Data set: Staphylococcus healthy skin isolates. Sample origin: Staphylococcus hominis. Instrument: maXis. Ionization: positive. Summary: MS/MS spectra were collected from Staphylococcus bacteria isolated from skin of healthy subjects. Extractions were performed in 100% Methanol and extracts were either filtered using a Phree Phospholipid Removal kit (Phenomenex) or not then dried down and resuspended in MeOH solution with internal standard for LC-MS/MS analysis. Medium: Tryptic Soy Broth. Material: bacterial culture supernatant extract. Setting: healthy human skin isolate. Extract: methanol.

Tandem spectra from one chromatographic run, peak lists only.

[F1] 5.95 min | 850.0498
154.990, 8 / 164.077, 5 / 184.112, 7 / 228.918, 7 / 229.111, 5 / 234.127, 9 / 245.932, 6 / 257.943, 8 / 264.916, 8 / 266.914, 7 / 299.919, 10 / 318.187, 7 / 319.937, 10 / 328.298, 6 / 330.180, 9 / 347.215, 9 / 391.938, 8 / 399.041, 5 / 451.949, 8 / 452.938, 9 / 471.967, 8 / 482.984, 7 / 539.183, 5 / 541.509, 5 / 544.952, 5 / 563.877, 7 / 563.989, 7 / 591.494, 7 / 671.577, 7 / 675.980, 12 / 695.870, 5 / 720.105, 6 / 807.906, 20 / 808.002, 100 / 808.995, 33 / 850.052, 64

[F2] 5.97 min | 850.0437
201.131, 12 / 223.065, 7 / 228.892, 7 / 236.910, 7 / 245.052, 10 / 245.932, 6 / 248.810, 13 / 250.926, 7 / 252.965, 7 / 254.974, 6 / 258.108, 7 / 317.923, 8 / 320.881, 8 / 386.951, 7 / 398.966, 7 / 400.142, 9 / 412.952, 13 / 428.172, 6 / 451.953, 6 / 506.252, 11 / 543.925, 6 / 543.957, 19 / 544.999, 8 / 563.971, 7 / 569.247, 7 / 583.944, 7 / 583.971, 7 / 635.272, 9 / 636.010, 9 / 675.983, 34 / 693.989, 6 / 695.990, 11 / 807.999, 100 / 808.973, 12 / 809.016, 18 / 850.045, 42

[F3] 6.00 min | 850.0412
222.088, 11 / 227.922, 10 / 231.904, 11 / 248.915, 25 / 250.913, 14 / 266.943, 17 / 272.181, 9 / 276.960, 10 / 299.930, 11 / 300.138, 12 / 327.172, 11 / 328.174, 10 / 331.985, 12 / 336.927, 10 / 348.965, 8 / 353.235, 8 / 369.178, 10 / 369.981, 9 / 383.201, 9 / 431.957, 10 / 439.206, 11 / 444.151, 12 / 543.964, 9 / 551.500, 9 / 552.507, 8 / 563.956, 14 / 589.080, 8 / 675.992, 11 / 676.964, 16 / 693.983, 9 / 696.013, 8 / 807.782, 10 / 808.004, 100 / 808.980, 25 / 809.027, 19 / 850.042, 60

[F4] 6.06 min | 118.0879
117.959, 14 / 118.083, 100

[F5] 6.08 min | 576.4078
86.056, 28 / 89.068, 19 / 165.094, 22 / 165.937, 5 / 168.113, 22 / 177.105, 25 / 185.114, 15 / 215.149, 23 / 230.120, 18 / 233.193, 29 / 253.082, 16 / 266.132, 16 / 271.220, 19 / 277.238, 6 / 278.221, 18 / 297.145, 14 / 305.173, 16 / 318.144, 19 / 338.879, 13 / 340.193, 20 / 349.275, 17 / 399.190, 18 / 403.235, 15 / 447.243, 11 / 521.277, 12 / 522.294, 13 / 528.298, 11 / 530.256, 18 / 532.296, 6 / 559.376, 62 / 560.401, 7 / 570.105, 15 / 576.411, 100

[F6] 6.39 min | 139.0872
109.074, 10 / 139.085, 100

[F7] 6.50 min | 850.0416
147.097, 12 / 155.983, 11 / 161.031, 14 / 193.999, 9 / 212.910, 14 / 283.108, 11 / 292.117, 8 / 300.270, 8 / 301.075, 11 / 319.893, 13 / 319.934, 16 / 344.889, 8 / 349.983, 10 / 387.376, 8 / 433.880, 10 / 451.944, 10 / 452.957, 9 / 480.000, 9 / 504.841, 7 / 520.996, 12 / 524.001, 9 / 543.971, 9 / 552.020, 12 / 552.503, 23 / 563.974, 22 / 566.982, 7 / 593.952, 7 / 608.664, 8 / 675.980, 18 / 677.345, 11 / 734.191, 7 / 807.992, 100 / 809.010, 42 / 809.989, 13 / 831.418, 8 / 850.042, 93

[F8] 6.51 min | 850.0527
140.903, 6 / 173.992, 5 / 177.983, 4 / 223.153, 7 / 231.112, 7 / 232.925, 5 / 243.950, 6 / 250.788, 5 / 256.039, 8 / 297.940, 6 / 299.904, 7 / 318.924, 6 / 320.922, 5 / 321.114, 5 / 431.905, 5 / 431.948, 6 / 432.954, 5 / 439.990, 6 / 450.837, 4 / 524.980, 6 / 541.971, 5 / 543.947, 5 / 543.978, 10 / 551.480, 5 / 551.635, 6 / 563.977, 4 / 586.941, 5 / 655.972, 8 / 675.956, 19 / 676.982, 6 / 807.787, 7 / 807.985, 100 / 808.945, 5 / 809.017, 19 / 814.469, 5 / 828.370, 4

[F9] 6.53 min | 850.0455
158.089, 12 / 186.115, 12 / 227.931, 11 / 232.913, 14 / 257.934, 8 / 258.968, 7 / 299.926, 7 / 301.105, 9 / 317.941, 9 / 330.832, 17 / 337.899, 8 / 358.932, 10 / 360.034, 8 / 360.941, 7 / 391.948, 7 / 431.924, 9 / 452.073, 12 / 472.911, 12 / 504.111, 9 / 510.973, 8 / 528.179, 7 / 543.963, 8 / 551.117, 10 / 564.741, 8 / 583.912, 11 / 583.965, 8 / 639.770, 8 / 675.976, 29 / 676.995, 9 / 807.774, 9 / 807.930, 23 / 808.001, 100 / 808.906, 7 / 808.960, 15 / 809.014, 29 / 810.855, 8

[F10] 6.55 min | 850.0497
204.982, 7 / 226.922, 11 / 226.999, 8 / 237.973, 8 / 250.070, 10 / 271.933, 17 / 277.960, 9 / 288.917, 11 / 297.173, 10 / 301.928, 7 / 316.828, 8 / 325.230, 7 / 326.238, 10 / 341.024, 14 / 347.868, 9 / 391.934, 13 / 431.932, 11 / 452.928, 11 / 462.022, 7 / 492.128, 7 / 534.962, 9 / 547.033, 7 / 551.503, 7 / 551.985, 7 / 563.936, 8 / 584.024, 9 / 655.987, 9 / 675.938, 10 / 675.990, 12 / 807.753, 9 / 807.876, 9 / 807.982, 100 / 808.088, 9 / 808.981, 19 / 809.913, 8 / 850.051, 41

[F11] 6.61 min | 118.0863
102.046, 12 / 118.086, 100

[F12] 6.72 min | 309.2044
120.085, 89 / 208.986, 22 / 247.186, 56 / 272.107, 59 / 291.291, 15 / 304.078, 79 / 307.269, 100

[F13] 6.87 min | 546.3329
104.040, 1 / 140.947, 1 / 197.161, 1 / 217.195, 1 / 261.119, 1 / 263.046, 21 / 264.054, 3 / 319.109, 14 / 320.111, 5 / 375.103, 3 / 375.172, 49 / 376.127, 2 / 376.179, 6 / 377.174, 4 / 393.199, 1 / 431.179, 3 / 431.231, 18 / 432.240, 9 / 487.299, 100 / 487.924, 1 / 488.031, 1 / 488.213, 2 / 488.300, 26 / 489.304, 5 / 509.281, 4 / 528.237, 1

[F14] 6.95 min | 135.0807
108.052, 12 / 135.083, 100

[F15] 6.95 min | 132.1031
86.098, 22 / 132.103, 100

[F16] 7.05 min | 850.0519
175.958, 8 / 175.987, 10 / 212.103, 11 / 227.924, 10 / 247.931, 8 / 267.091, 9 / 300.938, 8 / 301.114, 10 / 319.903, 11 / 324.926, 8 / 326.949, 8 / 337.941, 6 / 348.962, 7 / 359.944, 8 / 362.894, 8 / 363.939, 8 / 364.106, 9 / 366.156, 10 / 411.899, 9 / 432.889, 7 / 441.968, 7 / 479.025, 6 / 486.855, 9 / 523.930, 7 / 543.966, 14 / 544.941, 11 / 563.988, 8 / 640.321, 8 / 675.488, 7 / 675.944, 12 / 807.814, 8 / 807.905, 9 / 807.996, 100 / 808.941, 12 / 809.030, 19 / 850.051, 56

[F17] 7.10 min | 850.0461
197.167, 12 / 232.083, 10 / 232.840, 7 / 234.138, 11 / 241.974, 7 / 245.937, 7 / 246.916, 6 / 247.944, 7 / 265.022, 10 / 277.923, 8 / 299.933, 7 / 319.942, 10 / 370.116, 8 / 371.361, 7 / 433.950, 10 / 452.930, 7 / 457.941, 10 / 523.949, 10 / 525.964, 8 / 531.263, 8 / 560.070, 7 / 563.933, 7 / 563.993, 7 / 587.313, 7 / 591.959, 12 / 655.979, 11 / 675.937, 11 / 675.954, 11 / 675.996, 13 / 748.314, 8 / 807.902, 7 / 807.994, 100 / 808.935, 13 / 809.004, 14 / 810.011, 8 / 850.039, 26

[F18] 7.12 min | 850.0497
164.929, 9 / 200.131, 12 / 243.941, 12 / 249.898, 12 / 257.188, 10 / 299.922, 14 / 302.118, 15 / 307.123, 13 / 316.198, 12 / 319.927, 24 / 346.974, 13 / 368.359, 10 / 372.987, 13 / 376.079, 16 / 382.097, 12 / 415.253, 9 / 452.925, 14 / 456.948, 12 / 457.271, 16 / 459.238, 18 / 517.289, 14 / 520.200, 12 / 543.967, 13 / 543.997, 12 / 583.988, 10 / 588.285, 10 / 657.075, 13 / 675.956, 14 / 750.260, 9 / 807.991, 100 / 808.934, 15 / 809.011, 21 / 810.014, 11 / 847.356, 10 / 847.550, 19 / 850.056, 43

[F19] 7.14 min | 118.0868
76.927, 10 / 118.088, 100

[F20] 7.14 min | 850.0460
223.103, 12 / 246.918, 11 / 269.224, 11 / 279.949, 11 / 299.934, 11 / 304.914, 10 / 319.934, 8 / 324.075, 10 / 390.983, 9 / 430.966, 11 / 431.929, 10 / 437.972, 10 / 460.813, 10 / 463.107, 8 / 475.175, 9 / 521.120, 20 / 523.934, 9 / 541.958, 8 / 551.508, 13 / 563.929, 11 / 563.972, 8 / 635.983, 16 / 675.882, 7 / 675.990, 23 / 676.948, 10 / 692.383, 15 / 693.991, 11 / 695.938, 8 / 695.986, 9 / 751.365, 10 / 807.855, 8 / 807.935, 16 / 807.995, 100 / 808.954, 14 / 809.010, 20 / 850.041, 71

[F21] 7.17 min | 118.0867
104.941, 23 / 118.083, 100

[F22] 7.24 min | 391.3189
93.075, 16 / 123.119, 16 / 149.020, 12 / 239.201, 21 / 239.240, 79 / 257.225, 7 / 257.249, 35 / 258.257, 11 / 310.887, 5 / 313.269, 100 / 314.269, 24 / 316.944, 5 / 324.007, 5 / 330.072, 8 / 331.197, 13 / 331.286, 65 / 332.260, 12 / 332.290, 32 / 389.004, 10 / 389.283, 14

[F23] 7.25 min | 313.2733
111.081, 38 / 111.119, 100 / 137.137, 46 / 187.169, 47 / 239.229, 43 / 258.229, 25 / 267.004, 35 / 276.180, 15

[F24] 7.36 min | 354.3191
96.015, 27 / 109.029, 27 / 121.068, 24 / 135.116, 25 / 226.099, 26 / 233.120, 34 / 237.049, 34 / 247.232, 27 / 257.232, 19 / 265.243, 32 / 313.303, 30 / 331.305, 93 / 349.310, 17 / 354.318, 100

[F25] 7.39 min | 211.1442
183.148, 9 / 211.144, 100

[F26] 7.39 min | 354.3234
120.968, 22 / 133.078, 16 / 156.146, 19 / 179.166, 23 / 185.860, 17 / 209.186, 26 / 212.199, 11 / 221.233, 12 / 222.055, 22 / 229.204, 21 / 231.991, 8 / 233.965, 12 / 283.266, 18 / 290.854, 14 / 295.189, 14 / 295.285, 18 / 301.299, 27 / 319.304, 29 / 321.232, 12 / 324.937, 22 / 331.307, 88 / 332.307, 27 / 336.328, 45 / 337.326, 24 / 337.991, 5 / 349.288, 18 / 349.317, 16 / 350.327, 17 / 354.320, 100

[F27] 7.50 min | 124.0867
123.078, 27 / 123.095, 18 / 124.033, 18 / 124.060, 8 / 124.090, 100

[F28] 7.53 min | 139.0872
121.046, 15 / 121.078, 21 / 139.086, 100

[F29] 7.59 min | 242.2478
109.107, 21 / 242.245, 100

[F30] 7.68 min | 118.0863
117.962, 24 / 118.087, 100

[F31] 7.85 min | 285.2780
125.096, 85 / 177.168, 100 / 247.246, 78

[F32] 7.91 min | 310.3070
97.063, 80 / 111.126, 100 / 125.092, 61 / 129.090, 79 / 137.132, 47 / 184.159, 79 / 209.098, 59 / 244.156, 30 / 249.921, 65 / 270.255, 58 / 270.289, 52 / 293.299, 70 / 294.288, 30

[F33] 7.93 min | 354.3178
95.080, 7 / 99.059, 9 / 117.071, 8 / 118.087, 7 / 120.933, 3 / 131.091, 7 / 293.259, 7 / 299.163, 9 / 313.288, 8 / 314.297, 4 / 331.227, 4 / 331.261, 6 / 331.294, 32 / 332.275, 8 / 334.114, 2 / 335.247, 4 / 349.312, 7 / 350.323, 8 / 354.319, 100

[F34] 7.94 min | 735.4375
169.053, 4 / 219.188, 4 / 234.084, 4 / 281.910, 4 / 301.168, 3 / 314.249, 3 / 323.112, 2 / 324.144, 2 / 356.941, 3 / 375.276, 3 / 379.224, 3 / 379.259, 1 / 381.234, 2 / 381.300, 22 / 382.302, 2 / 383.233, 3 / 399.270, 2 / 409.166, 3 / 420.364, 1 / 436.733, 1 / 458.261, 4 / 527.307, 2 / 528.899, 2 / 545.283, 2 / 546.265, 2 / 566.510, 2 / 603.342, 2 / 639.423, 2 / 639.492, 2 / 661.399, 2 / 689.193, 2 / 693.195, 1 / 732.432, 2 / 732.504, 2 / 733.435, 4 / 735.443, 100

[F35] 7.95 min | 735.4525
79.088, 4 / 164.099, 11 / 223.917, 4 / 241.125, 6 / 257.263, 9 / 272.135, 4 / 288.935, 8 / 323.153, 9 / 366.980, 14 / 369.288, 13 / 376.031, 8 / 376.994, 10 / 377.350, 8 / 381.227, 4 / 381.295, 100 / 555.487, 5 / 555.742, 6 / 556.706, 4 / 557.449, 5 / 563.944, 7 / 565.526, 10 / 653.045, 4 / 733.433, 7 / 735.444, 42

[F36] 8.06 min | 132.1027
86.098, 29 / 121.944, 21 / 132.104, 100

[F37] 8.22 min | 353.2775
95.015, 21 / 97.102, 22 / 245.226, 32 / 263.240, 13 / 313.312, 10 / 331.248, 12 / 331.304, 100 / 335.256, 16 / 351.255, 18

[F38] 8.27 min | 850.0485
161.028, 8 / 167.057, 5 / 180.949, 5 / 213.119, 5 / 245.932, 6 / 249.912, 9 / 299.928, 7 / 307.973, 7 / 319.931, 9 / 320.903, 6 / 324.792, 5 / 328.966, 6 / 339.928, 5 / 349.977, 7 / 356.923, 4 / 370.177, 5 / 372.194, 5 / 387.023, 5 / 388.983, 6 / 411.988, 10 / 422.230, 6 / 450.728, 6 / 563.953, 6 / 564.972, 6 / 583.966, 6 / 635.889, 4 / 636.913, 5 / 638.336, 5 / 675.993, 11 / 676.975, 5 / 807.696, 7 / 807.873, 5 / 808.002, 100 / 808.928, 4 / 808.974, 9 / 850.052, 28

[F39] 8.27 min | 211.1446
155.071, 15 / 155.164, 17 / 156.153, 22 / 166.141, 5 / 184.102, 11 / 211.147, 100

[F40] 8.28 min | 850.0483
83.050, 11 / 221.952, 5 / 227.919, 8 / 227.944, 11 / 228.887, 6 / 228.913, 6 / 230.919, 5 / 250.921, 6 / 259.134, 7 / 267.240, 5 / 277.917, 10 / 299.921, 9 / 301.060, 5 / 319.944, 7 / 331.001, 6 / 338.926, 5 / 358.690, 6 / 360.947, 9 / 410.231, 6 / 426.875, 5 / 431.929, 7 / 451.949, 5 / 459.201, 5 / 460.983, 9 / 522.130, 5 / 563.979, 6 / 583.974, 11 / 633.938, 7 / 675.980, 19 / 695.971, 9 / 807.442, 5 / 807.847, 5 / 807.898, 15 / 808.003, 100 / 808.918, 6 / 808.998, 20
